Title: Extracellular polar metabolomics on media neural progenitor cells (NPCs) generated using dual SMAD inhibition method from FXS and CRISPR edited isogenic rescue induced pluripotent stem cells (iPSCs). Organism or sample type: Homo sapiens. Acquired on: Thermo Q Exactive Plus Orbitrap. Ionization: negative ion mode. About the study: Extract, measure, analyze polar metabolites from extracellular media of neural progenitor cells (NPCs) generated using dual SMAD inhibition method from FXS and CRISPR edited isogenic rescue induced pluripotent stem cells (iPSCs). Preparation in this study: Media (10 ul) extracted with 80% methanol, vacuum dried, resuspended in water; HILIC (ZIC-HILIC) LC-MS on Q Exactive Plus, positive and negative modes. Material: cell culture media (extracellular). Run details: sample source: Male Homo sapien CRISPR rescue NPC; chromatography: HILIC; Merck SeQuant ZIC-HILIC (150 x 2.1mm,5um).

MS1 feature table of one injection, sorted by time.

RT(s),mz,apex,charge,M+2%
216,87.044,4.0e5,-,-
216,72.008,8.8e4,-,-
216,142.022,6.9e4,-,-
218,203.001,7.3e5,-,-
218,90.970,7.5e4,-,-
218,179.034,6.9e4,-,-
219,101.060,1.9e5,-,-
219,138.038,8.1e4,-,-
219,151.006,7.7e4,-,-
219,162.959,7.5e4,-,-
221,119.975,1.7e5,-,-
221,95.013,1.3e5,-,-
222,163.112,3.1e5,-,-
222,152.985,1.7e5,-,-
222,114.935,1.5e5,-,-
222,144.066,1.1e5,-,-
222,149.993,7.4e4,-,-
223,166.050,4.1e5,-,-
223,93.044,3.2e5,-,-
223,171.138,1.6e5,-,-
223,172.051,1.1e5,-,-
223,116.070,9.6e4,-,-
223,149.071,9.1e4,-,-
223,149.054,8.5e4,-,-
223,207.088,7.3e4,-,-
223,181.051,7.2e4,-,-
223,215.105,6.2e4,-,-
223,306.011,6.2e4,-,-
224,350.018,1.2e5,1,-
225,80.964,8.3e5,-,-
225,213.043,2.1e5,-,-
225,345.126,1.9e5,1,-
225,172.070,1.2e5,-,-
225,121.059,1.1e5,-,-
225,180.077,1.1e5,-,-
225,115.029,8.6e4,-,-
225,187.081,8.1e4,-,-
225,106.036,8.0e4,-,-
225,92.032,7.2e4,-,-
225,106.048,6.8e4,-,-
225,94.982,6.8e4,-,-
225,154.050,6.6e4,-,-
225,206.046,6.2e4,-,-
226,138.055,2.5e5,-,-
226,108.044,1.7e5,-,-
226,122.060,1.3e5,-,-
226,126.055,1.3e5,-,-
226,228.033,1.0e5,-,-
226,168.049,8.6e4,-,-
226,164.065,8.3e4,-,-
226,74.992,7.7e4,-,-
226,167.045,6.0e4,-,-
226,189.089,5.9e4,-,-
228,140.071,6.4e4,-,-
228,134.864,6.0e4,-,-
228,403.945,6.6e4,1,-
229,79.956,2.1e5,-,-
229,164.034,1.1e5,-,-
229,136.998,1.0e5,-,-
231,255.089,1.7e5,-,-
231,174.022,1.7e5,-,-
231,126.952,7.7e4,-,-
231,134.972,7.5e4,-,-
232,215.068,6.9e4,-,-
232,149.082,6.5e4,-,-
232,192.077,6.3e4,-,-
233,257.078,8.9e4,-,-
235,136.039,1.1e5,-,-
235,197.083,9.6e4,-,-
235,123.030,8.1e4,-,-
235,154.983,7.3e4,-,-
236,180.033,2.4e5,-,-
236,151.062,1.5e5,-,-
236,127.039,1.2e5,-,-
236,94.040,1.2e5,-,-
236,218.068,1.1e5,-,-
236,154.061,1.1e5,-,-
236,165.066,1.1e5,-,-
236,84.019,1.0e5,-,-
236,186.041,1.0e5,-,-
236,146.046,9.0e4,-,-
236,157.013,8.7e4,-,-
236,220.084,8.6e4,-,-
236,154.050,8.4e4,-,-
236,227.068,8.3e4,-,-
236,216.052,7.9e4,-,-
236,72.008,7.2e4,-,-
236,171.077,5.9e4,-,-
238,188.935,4.0e5,-,-
238,111.044,6.8e4,-,-
239,114.935,1.2e5,-,-
241,120.995,5.0e5,-,-
241,143.070,9.4e4,-,-
241,154.086,8.4e4,-,-
241,164.034,6.4e4,-,-
242,128.941,2.7e5,-,-
242,96.968,8.0e4,-,-
244,104.024,1.6e5,-,-
244,97.003,1.5e5,-,-
244,84.027,1.2e5,-,-
244,123.030,1.0e5,-,-
244,92.032,9.4e4,-,-
244,181.051,7.9e4,-,-
244,164.065,7.6e4,-,-
244,197.057,7.3e4,-,-
244,160.070,6.9e4,-,-
244,125.071,6.6e4,-,-
244,162.959,6.5e4,-,-
245,116.034,1.6e5,-,-
245,178.073,8.0e4,-,-
245,170.081,7.3e4,-,-
245,139.014,7.0e4,-,-
245,127.003,6.8e4,-,-
245,181.061,6.5e4,-,-
248,167.057,1.4e5,-,-
248,114.935,8.3e4,-,-
248,190.062,8.1e4,-,-
248,149.071,7.7e4,-,-
249,200.002,1.3e5,-,-
252,115.039,3.6e5,-,-
252,92.967,1.3e5,-,-
252,164.034,6.1e4,-,-
254,80.915,1.3e5,-,-
254,78.918,1.2e5,-,-
255,89.036,1.8e5,-,-
255,201.089,1.1e5,-,-
255,394.066,1.0e5,1,-
255,146.046,8.5e4,-,-
255,139.974,8.1e4,-,-
255,140.071,8.0e4,-,-
255,117.928,7.3e4,-,-
255,106.048,6.9e4,-,-
255,127.003,5.9e4,-,-
257,140.034,1.3e5,-,-
257,108.032,1.0e5,-,-
257,219.088,7.7e4,-,-
257,472.044,7.1e4,1,16
258,118.004,1.8e5,-,-
258,207.088,7.5e4,-,-
258,95.000,6.6e4,-,-
258,224.005,6.3e4,-,-
259,194.939,1.7e5,-,-
259,104.016,9.3e4,-,-
259,328.925,5.9e4,-,-
261,92.971,3.5e5,-,-
261,143.975,2.4e5,-,-
261,92.945,1.7e5,-,-
261,92.978,1.6e5,-,-
261,132.011,1.2e5,-,-
261,185.012,1.2e5,-,-
261,114.935,9.8e4,-,-
261,99.985,9.7e4,-,-
261,139.039,9.2e4,-,-
262,112.970,2.8e5,-,-
262,155.001,2.3e5,-,-
262,149.035,1.5e5,-,-
262,182.046,1.4e5,-,-
262,95.951,1.4e5,-,-
262,127.039,1.2e5,-,-
262,360.072,1.1e5,1,34
262,219.088,9.1e4,-,-
262,220.084,8.3e4,-,-
262,362.919,8.2e4,1,-
262,197.082,8.1e4,-,-
262,190.062,8.0e4,-,-
262,250.085,7.7e4,-,-
262,226.084,7.5e4,-,-
262,228.052,7.2e4,-,-
262,252.089,6.7e4,-,-
264,76.003,3.2e5,-,-
264,92.977,2.6e5,-,-
264,152.045,2.4e5,-,-
264,146.054,2.1e5,-,-
264,166.061,1.8e5,-,-
264,204.088,1.8e5,-,-
264,139.003,1.1e5,-,-
264,137.046,1.0e5,-,-
264,104.024,1.0e5,-,-
264,165.041,1.0e5,-,-
264,212.057,1.0e5,-,-
264,79.029,9.1e4,-,-
264,136.014,9.0e4,-,-
264,157.013,7.5e4,-,-
264,155.045,7.2e4,-,-
264,153.066,7.1e4,-,-
264,154.983,7.1e4,-,-
264,154.061,6.6e4,-,-
264,139.014,6.5e4,-,-
265,136.998,1.0e5,-,-
267,187.108,5.9e5,-,-
267,249.055,8.4e4,-,-
268,88.039,6.0e5,-,-
268,124.006,5.1e5,-,-
268,139.006,2.4e5,-,-
268,240.085,1.1e5,-,-
268,108.995,6.7e4,-,-
268,437.215,2.1e5,1,-
268,322.077,6.3e4,-,-
269,147.030,2.1e5,-,-
269,193.072,1.8e5,-,-
